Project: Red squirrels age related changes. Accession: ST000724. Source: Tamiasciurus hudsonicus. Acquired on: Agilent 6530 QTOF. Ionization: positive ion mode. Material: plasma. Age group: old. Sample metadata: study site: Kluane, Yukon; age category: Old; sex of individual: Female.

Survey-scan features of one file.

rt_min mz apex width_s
19.06 335.221 4.3e3 9
19.06 140.993 2.9e3 6
19.07 498.328 3.2e3 4
19.08 479.337 9.3e3 5
19.08 520.325 5.6e3 3
19.08 517.245 3.2e3 5
19.09 519.330 1.0e4 5
19.09 319.195 4.6e3 4
19.09 461.328 3.0e3 5
19.10 461.324 3.5e3 4
19.12 395.206 4.8e3 5
19.13 265.177 5.1e3 10
19.13 328.232 4.5e3 5
19.13 387.288 2.8e3 5
19.15 158.998 1.2e4 442
19.19 370.297 5.2e3 5
19.20 140.990 3.4e3 13
19.24 357.206 4.3e3 5
19.26 337.233 4.5e3 7
19.27 243.137 3.0e3 9
19.28 311.156 9.6e3 5
19.28 153.591 4.4e3 5
19.28 295.224 3.7e3 6
19.28 107.085 3.1e3 6
19.29 244.227 1.4e4 5
19.29 353.232 6.8e3 6
19.29 121.100 6.6e3 5
19.29 95.086 6.1e3 5
19.29 109.101 4.3e3 5
19.29 149.132 4.3e3 5
19.29 83.086 4.1e3 5
19.29 246.174 3.3e3 4
19.30 395.205 1.2e4 5
19.30 144.586 9.3e3 5
19.30 151.148 5.8e3 5
19.30 373.226 2.8e3 5
19.30 355.215 4.8e3 4
19.35 233.190 7.2e3 4
19.35 128.988 6.9e3 440
19.36 281.174 5.0e3 5
19.37 299.163 1.1e4 4
19.37 142.967 4.3e3 43
19.38 221.121 3.2e3 2
19.39 167.013 7.6e3 387
19.39 140.991 2.9e3 5
19.42 265.178 3.3e3 7
19.43 456.261 7.5e3 5
19.43 239.095 6.7e3 5
19.44 439.233 1.1e4 5
19.44 263.201 5.6e3 5
19.44 523.186 4.0e3 4
19.45 137.060 1.0e4 5
19.45 400.306 4.5e3 6
19.45 129.982 2.9e3 148
19.47 143.990 3.9e3 4
19.48 299.201 1.2e4 5
19.48 273.183 4.7e3 8
19.50 277.180 3.5e3 12
19.50 267.159 8.7e3 4
19.51 293.209 3.4e3 5
19.52 331.189 4.4e3 5
19.52 309.206 3.7e3 7
19.53 371.259 8.4e3 5
19.53 429.263 5.7e3 5
19.53 235.167 4.4e3 6
19.54 158.010 3.1e3 146
19.58 512.336 3.9e3 5
19.60 359.218 3.2e3 5
19.60 140.994 3.1e3 14
19.60 123.004 3.1e3 278
19.61 301.215 3.0e3 5
19.63 339.252 3.7e3 5
19.64 303.158 1.4e4 5
19.64 263.166 3.5e3 3
19.64 265.178 3.0e3 19
19.69 273.185 3.1e3 5
19.69 289.179 3.0e3 14
19.70 565.305 8.0e3 5
19.70 983.680 3.1e3 3
19.73 311.220 3.3e3 6
19.74 606.341 7.6e3 7
19.74 293.209 3.9e3 7
19.74 333.206 3.3e3 13
19.75 301.216 5.4e3 6
19.76 277.183 4.2e3 5
19.76 140.990 3.3e3 16
19.77 513.321 5.0e3 6
19.78 291.197 1.8e4 5
19.78 419.280 3.3e3 4
19.79 267.194 6.3e3 5
19.80 479.336 5.8e3 4
19.80 227.201 4.3e3 5
19.80 501.319 3.3e3 5
19.80 315.232 4.0e3 6
19.81 337.226 3.9e3 2
19.81 237.184 3.8e3 6
19.82 435.200 1.2e4 5
19.83 359.235 4.3e3 3
19.86 221.152 5.6e3 5
19.86 357.205 3.9e3 6
19.86 349.061 3.3e3 5
19.87 263.167 3.8e3 5
19.89 606.343 8.1e3 5
19.91 332.280 1.2e4 6
19.93 258.279 2.9e3 7
19.93 279.199 2.9e3 12
19.95 303.159 5.5e3 4
19.97 265.179 9.7e3 5
19.98 296.223 9.1e3 5
19.98 389.268 8.1e3 5
19.98 411.252 3.8e3 5
19.99 301.179 1.1e4 5
19.99 420.280 3.2e3 3
20.01 443.277 7.4e3 4
20.01 367.256 5.4e3 3
20.01 337.236 4.8e3 10
20.02 923.622 7.3e3 4
20.02 375.251 3.2e3 5
20.03 371.206 9.9e3 5
20.03 299.120 4.3e3 6
20.03 851.551 3.9e3 4
20.03 581.285 3.7e3 6
20.03 385.273 3.0e3 8
20.04 961.698 1.6e4 4
20.04 606.334 1.3e4 6
20.04 445.331 1.0e4 5
20.04 463.342 1.0e4 5
20.04 526.410 5.4e3 5
20.04 512.396 4.2e3 5
20.04 252.129 4.2e3 6
20.04 691.446 4.1e3 4
20.04 624.313 3.9e3 7
20.04 743.507 3.6e3 4
20.05 622.304 6.9e3 6
20.05 612.293 4.3e3 5
20.05 339.252 4.1e3 5
20.05 597.335 4.1e3 5
20.05 379.248 3.0e3 5
20.05 598.325 3.2e3 6
20.06 461.288 6.8e3 4
20.06 941.632 4.0e3 4
20.06 519.314 3.8e3 7
20.07 281.178 3.4e3 5
20.11 330.252 5.2e3 6
20.11 372.311 4.6e3 5
20.11 289.179 5.7e3 6
20.15 311.220 5.0e3 5
20.16 464.283 3.0e3 7
20.16 142.968 4.4e3 35
20.18 140.990 3.3e3 12
20.21 432.332 9.2e3 5
20.21 129.054 5.3e3 5
20.21 259.188 4.7e3 5
20.21 305.176 3.6e3 8
20.21 147.066 3.4e3 5
20.22 249.185 1.3e4 5
20.22 221.155 4.5e3 6
20.22 365.137 4.3e3 4
20.22 365.230 4.2e3 12
20.23 271.168 3.1e3 3
20.24 301.144 1.4e4 5
20.24 167.022 8.2e3 4
20.24 333.205 8.1e3 5
20.25 149.021 3.9e3 4
20.25 293.211 3.6e3 12
20.25 357.278 3.2e3 10
20.26 241.182 3.5e3 3
20.26 263.164 1.0e4 4
20.26 295.227 4.5e3 8
20.26 129.981 3.1e3 68
20.27 387.291 7.8e3 4
20.27 445.294 7.1e3 4
20.31 310.236 9.0e3 5
20.31 288.254 7.1e3 5
20.31 227.200 3.7e3 4
20.31 267.194 7.1e3 7
20.31 140.994 4.0e3 6
20.32 225.150 9.2e3 3
20.35 577.373 3.5e3 6
20.36 415.283 3.3e3 6
20.36 635.376 4.1e3 5
20.36 307.191 3.2e3 4
20.38 167.013 7.0e3 51
20.38 277.182 4.4e3 3
20.40 221.154 6.6e3 5
20.41 391.246 3.8e3 8
20.42 337.235 1.0e4 10
20.42 211.205 5.5e3 5
20.42 471.192 5.1e3 5
20.42 425.188 4.4e3 4
20.43 404.265 1.3e4 5
20.43 369.228 1.0e4 5
20.43 213.097 6.6e3 5
20.43 441.157 4.4e3 5
20.44 244.227 7.2e3 5
20.44 266.208 6.6e3 5
20.44 431.203 3.4e3 5
20.45 295.193 4.7e3 2
20.46 291.194 6.9e3 6
20.46 251.200 3.3e3 3
